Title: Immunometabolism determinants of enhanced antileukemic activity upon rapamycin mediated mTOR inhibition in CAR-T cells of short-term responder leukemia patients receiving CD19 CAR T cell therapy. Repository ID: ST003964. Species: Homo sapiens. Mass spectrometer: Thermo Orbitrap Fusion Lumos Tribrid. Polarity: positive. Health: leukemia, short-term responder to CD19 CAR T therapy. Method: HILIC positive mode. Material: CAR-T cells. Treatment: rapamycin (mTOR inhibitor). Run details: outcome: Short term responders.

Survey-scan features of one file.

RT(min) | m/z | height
10.82 | 435.0138 | 1.5e5
10.82 | 178.1227 | 1.4e5
10.83 | 273.9825 | 3.5e5
10.83 | 249.0260 | 2.9e5
10.83 | 164.0070 | 1.3e5
10.84 | 499.0538 | 1.3e6
10.84 | 521.0355 | 1.2e6
10.84 | 477.0718 | 4.5e5
10.84 | 334.0419 | 4.2e5
10.84 | 665.0691 | 2.4e5
10.84 | 190.0082 | 2.0e5
10.84 | 687.0504 | 2.0e5
10.84 | 310.0505 | 1.4e5
10.85 | 335.0654 | 1.2e5
10.86 | 106.0862 | 7.5e5
10.86 | 529.0800 | 5.9e5
10.86 | 551.0621 | 4.7e5
10.86 | 507.0979 | 4.0e5
10.86 | 95.0604 | 2.8e5
10.86 | 319.1011 | 2.7e5
10.86 | 362.0605 | 1.6e5
10.86 | 340.0786 | 1.5e5
10.87 | 126.1365 | 6.8e5
10.87 | 559.1063 | 6.0e5
10.87 | 290.0784 | 5.2e5
10.87 | 581.0885 | 4.3e5
10.87 | 537.1244 | 3.2e5
10.87 | 515.1425 | 2.0e5
10.87 | 317.0083 | 1.7e5
10.87 | 162.9070 | 1.5e5
10.87 | 162.9978 | 1.5e5
10.87 | 755.1479 | 1.2e5
10.87 | 384.0423 | 1.2e5
10.88 | 268.0963 | 6.8e5
10.88 | 81.0447 | 5.3e5
10.88 | 282.0270 | 2.3e5
10.88 | 218.0279 | 2.0e5
10.88 | 351.1315 | 2.0e5
10.88 | 318.9565 | 1.5e5
10.88 | 387.0842 | 1.5e5
10.88 | 329.1571 | 1.4e5
10.88 | 429.0678 | 1.4e5
10.88 | 373.1133 | 1.3e5
10.89 | 83.0604 | 1.4e6
10.89 | 196.0460 | 1.3e6
10.89 | 348.1239 | 1.0e6
10.89 | 589.1329 | 9.2e5
10.89 | 545.1690 | 9.1e5
10.89 | 370.1057 | 7.1e5
10.89 | 567.1507 | 6.6e5
10.89 | 175.0674 | 5.6e5
10.89 | 611.1148 | 4.9e5
10.89 | 213.0232 | 4.4e5
10.89 | 523.1872 | 4.1e5
10.89 | 343.1102 | 4.1e5
10.89 | 392.0879 | 3.8e5
10.89 | 199.0534 | 2.4e5
10.89 | 517.1701 | 1.9e5
10.89 | 414.0700 | 1.9e5
10.89 | 142.9481 | 1.7e5
10.89 | 456.0870 | 1.7e5
10.89 | 539.1522 | 1.5e5
10.89 | 279.0523 | 1.3e5
10.89 | 785.1742 | 1.2e5
10.89 | 588.1296 | 1.2e5
10.90 | 301.0344 | 4.0e5
10.90 | 365.0919 | 3.5e5
10.90 | 232.0590 | 2.6e5
10.90 | 721.5060 | 1.7e5
10.90 | 387.0736 | 1.7e5
10.90 | 366.0084 | 1.7e5
10.90 | 235.0053 | 1.3e5
10.91 | 479.1115 | 1.2e6
10.91 | 359.1244 | 2.4e5
10.91 | 251.9698 | 1.7e5
10.91 | 273.0354 | 1.2e5
10.92 | 663.4532 | 1.8e5
10.93 | 543.1503 | 1.3e6
10.93 | 299.0439 | 2.3e5
10.93 | 430.1615 | 1.6e5
10.94 | 781.2481 | 5.1e5
10.94 | 640.2180 | 1.2e5
10.95 | 759.2665 | 1.0e6
10.95 | 259.0726 | 8.5e5
10.95 | 129.1022 | 5.3e5
10.95 | 178.2869 | 3.1e5
10.95 | 202.2165 | 2.3e5
10.95 | 413.1664 | 2.1e5
10.95 | 279.0992 | 2.0e5
10.95 | 748.2752 | 1.8e5
10.95 | 127.0866 | 1.7e5
10.95 | 121.9662 | 1.3e5
10.96 | 131.1179 | 1.3e6
10.96 | 102.1277 | 7.7e5
10.96 | 715.3028 | 7.5e5
10.96 | 302.1147 | 5.9e5
10.96 | 618.2358 | 3.5e5
10.96 | 269.0804 | 3.2e5
10.96 | 152.0371 | 2.8e5
10.96 | 221.0957 | 2.8e5
10.96 | 515.1559 | 2.3e5
10.96 | 533.1238 | 2.1e5
10.96 | 115.0866 | 1.8e5
10.96 | 318.0794 | 1.7e5
10.96 | 242.0986 | 1.7e5
10.96 | 344.1849 | 1.6e5
10.96 | 281.0541 | 1.5e5
10.96 | 81.9204 | 1.2e5
10.97 | 235.0735 | 5.8e5
10.97 | 298.1553 | 4.5e5
10.97 | 737.7865 | 3.6e5
10.97 | 473.1711 | 3.1e5
10.97 | 497.1709 | 2.5e5
10.97 | 148.0427 | 2.4e5
10.97 | 241.0868 | 2.2e5
10.97 | 157.1335 | 2.1e5
10.97 | 265.1773 | 2.1e5
10.97 | 342.1692 | 2.0e5
10.97 | 319.1410 | 1.7e5
10.97 | 125.0709 | 1.6e5
10.97 | 224.0703 | 1.6e5
10.97 | 475.1894 | 1.5e5
10.97 | 711.2691 | 1.3e5
10.98 | 451.1894 | 2.0e5
10.98 | 245.1142 | 1.9e5
10.98 | 348.0441 | 1.8e5
10.98 | 195.0798 | 1.6e5
10.99 | 86.0964 | 3.2e5
11.00 | 213.0904 | 1.0e6
11.00 | 140.0019 | 7.1e5
11.01 | 104.0706 | 4.5e5
11.01 | 544.1534 | 2.6e5
11.02 | 365.0728 | 1.0e6
11.02 | 447.0758 | 3.4e5
11.02 | 479.1117 | 2.4e5
11.02 | 359.0561 | 1.5e5
11.03 | 83.0604 | 1.4e6
11.03 | 126.1364 | 5.6e5
11.03 | 351.0014 | 3.4e5
11.03 | 341.0283 | 1.8e5
11.03 | 323.0625 | 1.7e5
11.03 | 257.0551 | 1.6e5
11.03 | 368.0472 | 1.3e5
11.04 | 252.1013 | 8.0e5
11.04 | 81.0447 | 5.5e5
11.04 | 301.0344 | 1.7e5
11.05 | 86.0964 | 2.6e5
11.06 | 274.0833 | 3.9e5
11.06 | 162.0087 | 2.9e5
11.06 | 167.0229 | 2.5e5
11.06 | 296.0653 | 1.9e5
11.06 | 197.0591 | 1.2e5
11.07 | 146.9804 | 1.2e6
11.08 | 344.9846 | 3.3e5
11.08 | 189.0049 | 2.4e5
11.08 | 105.9956 | 1.6e5
11.08 | 663.4532 | 1.6e5
11.09 | 126.1365 | 4.6e5
11.09 | 128.9535 | 4.4e5
11.09 | 226.9880 | 2.0e5
11.09 | 721.5056 | 1.2e5
11.10 | 102.1277 | 6.1e5
11.10 | 80.1310 | 2.8e5
11.11 | 146.9804 | 1.3e6
11.11 | 140.1046 | 1.5e5
11.12 | 128.9535 | 5.4e5
11.12 | 124.0869 | 5.1e5
11.12 | 113.1073 | 2.4e5
11.12 | 162.9978 | 1.4e5
11.14 | 184.9798 | 1.2e5
11.14 | 230.0571 | 1.2e5
11.15 | 262.9816 | 6.0e5
11.15 | 126.1365 | 4.2e5
11.15 | 208.0750 | 2.5e5
11.15 | 326.9759 | 1.4e5
11.16 | 302.9397 | 3.2e5
11.17 | 242.1153 | 1.1e6
11.17 | 181.0334 | 6.4e5
11.17 | 264.0972 | 3.3e5
11.18 | 106.0862 | 5.6e5
11.18 | 267.0092 | 1.7e5
11.19 | 242.9728 | 2.0e5
11.21 | 324.9215 | 1.4e5
11.22 | 102.1277 | 7.0e5
11.22 | 130.1591 | 4.0e5
11.22 | 80.9478 | 1.4e5
11.24 | 198.9956 | 1.2e5
11.25 | 177.0135 | 1.3e5
11.26 | 125.1073 | 6.3e5
11.26 | 81.0447 | 5.0e5
11.26 | 87.0917 | 3.8e5
11.29 | 132.0655 | 3.1e5
11.30 | 184.0945 | 3.2e5
11.30 | 134.0188 | 2.4e5
11.30 | 162.9070 | 2.0e5
11.31 | 107.9668 | 1.9e5
11.31 | 102.0550 | 1.5e5
11.32 | 87.0917 | 8.2e5
11.32 | 136.0480 | 2.7e5
11.33 | 124.0869 | 5.4e5
11.33 | 90.0549 | 3.0e5
11.34 | 154.0587 | 1.4e6
11.34 | 176.0407 | 1.0e6
11.34 | 136.0481 | 6.4e5
11.34 | 86.0964 | 2.5e5
11.34 | 258.0438 | 1.5e5
11.35 | 146.0925 | 5.4e5
11.35 | 329.0922 | 1.4e5
11.35 | 133.0738 | 1.4e5
11.36 | 138.0914 | 1.4e5
11.36 | 225.2075 | 9.2e5
11.36 | 264.0972 | 5.1e5
11.37 | 139.1230 | 2.3e5
11.38 | 74.0964 | 1.4e6
11.39 | 146.9804 | 1.2e6
11.39 | 226.2109 | 1.3e5
11.40 | 124.0869 | 5.1e5
11.40 | 92.0369 | 2.0e5
11.41 | 102.1277 | 6.3e5
11.41 | 106.0862 | 5.6e5
11.41 | 128.9535 | 3.6e5
11.41 | 130.1590 | 3.5e5
11.42 | 140.0019 | 1.4e6
11.42 | 164.0069 | 1.4e5
11.43 | 169.0642 | 1.6e5
11.45 | 239.0438 | 7.9e5
11.45 | 106.0863 | 6.1e5
11.45 | 130.1590 | 3.5e5
11.50 | 80.1310 | 2.0e5
11.53 | 95.0604 | 2.5e5
11.53 | 122.0964 | 2.1e5
11.54 | 83.0604 | 1.4e6
11.54 | 125.1073 | 7.0e5
11.54 | 130.1590 | 4.4e5
11.54 | 104.0706 | 3.9e5
11.54 | 90.0549 | 3.0e5
11.54 | 129.0659 | 2.3e5
11.54 | 97.0760 | 2.2e5
11.55 | 164.9300 | 3.4e5
11.56 | 124.0869 | 5.2e5
11.56 | 164.0294 | 2.3e5
11.56 | 87.0441 | 1.6e5
11.56 | 86.0600 | 1.4e5
11.56 | 365.1053 | 1.2e5
11.57 | 160.1332 | 6.3e5
11.57 | 120.0655 | 2.7e5
11.58 | 134.0188 | 4.2e5
11.58 | 122.0811 | 2.7e5
11.58 | 117.0659 | 1.9e5
11.59 | 118.0862 | 5.3e5
11.59 | 72.0444 | 1.3e5
11.61 | 247.0578 | 1.3e6
11.61 | 291.0219 | 9.3e5
11.61 | 269.0398 | 9.2e5
11.61 | 124.0869 | 5.0e5
11.61 | 120.0029 | 2.2e5
11.61 | 98.9842 | 1.7e5
11.62 | 83.0604 | 1.3e6
11.62 | 347.0941 | 1.1e6
11.62 | 118.0863 | 7.1e5
11.62 | 369.0759 | 6.0e5
11.62 | 391.0580 | 4.1e5
11.63 | 102.1277 | 6.8e5
11.63 | 148.0427 | 4.4e5
11.63 | 101.0597 | 1.8e5
11.63 | 100.0757 | 1.5e5
11.65 | 83.0604 | 1.4e6
11.65 | 120.0032 | 7.6e5
11.65 | 124.0869 | 5.4e5
11.66 | 213.9621 | 1.2e5
11.67 | 125.1073 | 7.1e5
11.67 | 202.0063 | 1.6e5
11.68 | 146.9804 | 1.2e6
11.68 | 236.9983 | 3.4e5
11.68 | 191.9802 | 1.3e5
11.69 | 81.0447 | 5.2e5
11.70 | 255.1011 | 6.8e5
11.70 | 277.0830 | 4.6e5
11.70 | 299.0648 | 1.2e5
11.71 | 102.1277 | 6.6e5
11.71 | 124.0869 | 5.2e5
11.71 | 274.0923 | 1.5e5
11.71 | 314.0848 | 1.3e5
11.72 | 303.0682 | 2.5e5
11.72 | 325.0499 | 1.6e5
11.73 | 241.0234 | 1.6e5
11.73 | 158.1540 | 1.3e5
11.74 | 146.9804 | 1.2e6
11.74 | 106.0862 | 6.7e5
11.75 | 142.9481 | 5.4e5
11.77 | 258.9802 | 1.3e5
11.78 | 104.9923 | 1.4e6
11.78 | 106.0862 | 6.6e5
11.78 | 130.1590 | 3.9e5
11.79 | 147.0758 | 9.6e5
11.81 | 338.0509 | 1.5e5
11.81 | 365.0694 | 1.4e5
11.82 | 362.0951 | 2.9e5
11.83 | 468.6224 | 1.6e5
11.83 | 449.0514 | 1.3e5
11.84 | 131.0532 | 8.0e5
11.84 | 226.0841 | 5.6e5
11.84 | 277.0838 | 4.9e5
11.84 | 405.6352 | 4.8e5
11.84 | 492.6687 | 3.8e5
11.84 | 118.0863 | 3.3e5
11.84 | 408.6435 | 3.3e5
11.84 | 460.0989 | 2.9e5
11.84 | 124.9997 | 2.2e5
11.84 | 374.0508 | 1.8e5
11.84 | 537.6966 | 1.5e5
11.84 | 98.9841 | 1.5e5
11.84 | 264.1181 | 1.4e5
11.84 | 70.0224 | 1.2e5
11.85 | 184.0734 | 6.1e5
11.85 | 356.0782 | 4.7e5
11.85 | 101.0710 | 4.0e5
11.85 | 86.0964 | 3.1e5
11.85 | 259.1071 | 3.0e5
11.85 | 361.1091 | 2.9e5
11.85 | 489.6604 | 2.8e5
11.85 | 248.0660 | 2.2e5
11.85 | 426.1614 | 1.9e5
11.85 | 336.0873 | 1.5e5
11.85 | 576.6946 | 1.3e5
11.85 | 462.0942 | 1.2e5
11.85 | 205.1295 | 1.2e5
11.85 | 494.1006 | 1.2e5
11.86 | 442.1261 | 4.9e5
11.86 | 400.0509 | 4.2e5
11.86 | 148.0734 | 2.3e5
11.86 | 221.5669 | 2.3e5
11.86 | 445.1348 | 1.9e5
11.87 | 380.0172 | 1.9e5
11.87 | 166.0533 | 1.6e5
11.87 | 616.1936 | 1.4e5
11.88 | 81.0447 | 4.4e5
11.88 | 267.0264 | 2.0e5
11.88 | 315.1277 | 1.7e5
11.88 | 527.1422 | 1.3e5
11.88 | 100.1121 | 1.2e5
11.89 | 151.0478 | 2.4e5
11.89 | 152.0318 | 1.7e5
11.90 | 146.9804 | 1.1e6
11.90 | 359.0913 | 6.4e5
11.90 | 331.0926 | 5.3e5
11.90 | 337.1095 | 4.2e5
11.90 | 353.0743 | 3.7e5
11.90 | 371.0470 | 3.5e5
11.90 | 245.0446 | 3.1e5
11.90 | 226.0501 | 2.9e5
11.90 | 349.0653 | 2.5e5
11.90 | 373.0425 | 1.2e5
11.91 | 118.1227 | 1.5e6
11.91 | 74.0964 | 1.4e6
11.91 | 104.9923 | 9.8e5
11.91 | 310.9993 | 2.2e5
11.91 | 263.0173 | 2.0e5
11.92 | 81.0447 | 4.9e5
11.95 | 203.0526 | 8.1e5
11.95 | 106.0499 | 6.3e5
11.95 | 130.1590 | 3.5e5
11.95 | 279.0388 | 1.7e5
11.95 | 383.1158 | 1.7e5
11.96 | 83.0604 | 1.3e6
11.96 | 102.1277 | 7.0e5
11.96 | 106.0863 | 7.0e5
11.96 | 220.0194 | 4.2e5
11.96 | 150.0138 | 2.9e5
11.96 | 277.0830 | 2.3e5
11.97 | 255.1010 | 4.1e5
11.99 | 87.0553 | 3.1e5
11.99 | 177.0248 | 1.4e6
11.99 | 104.9923 | 9.1e5
11.99 | 296.9837 | 1.7e5
12.00 | 81.0447 | 4.5e5
12.00 | 331.0601 | 1.9e5
12.00 | 325.0433 | 1.2e5
12.01 | 303.0615 | 1.7e5
12.02 | 106.0863 | 6.8e5
12.02 | 87.0553 | 4.6e5
12.03 | 314.0314 | 2.6e5
12.03 | 155.0428 | 2.3e5
12.03 | 497.0647 | 2.2e5
12.03 | 392.0805 | 1.4e5
12.04 | 198.0527 | 8.8e5
12.04 | 195.0030 | 6.9e5
12.04 | 453.1008 | 5.8e5
12.04 | 124.0869 | 4.7e5
12.04 | 431.1190 | 4.3e5
12.04 | 475.0826 | 3.5e5
12.04 | 386.0635 | 2.5e5
12.04 | 414.0626 | 2.2e5
12.04 | 404.0363 | 1.9e5
12.04 | 98.9842 | 1.4e5
12.04 | 271.9831 | 1.3e5
12.04 | 365.1052 | 1.3e5
12.05 | 116.0342 | 1.9e5
12.05 | 426.0185 | 1.5e5
12.06 | 130.1591 | 3.7e5
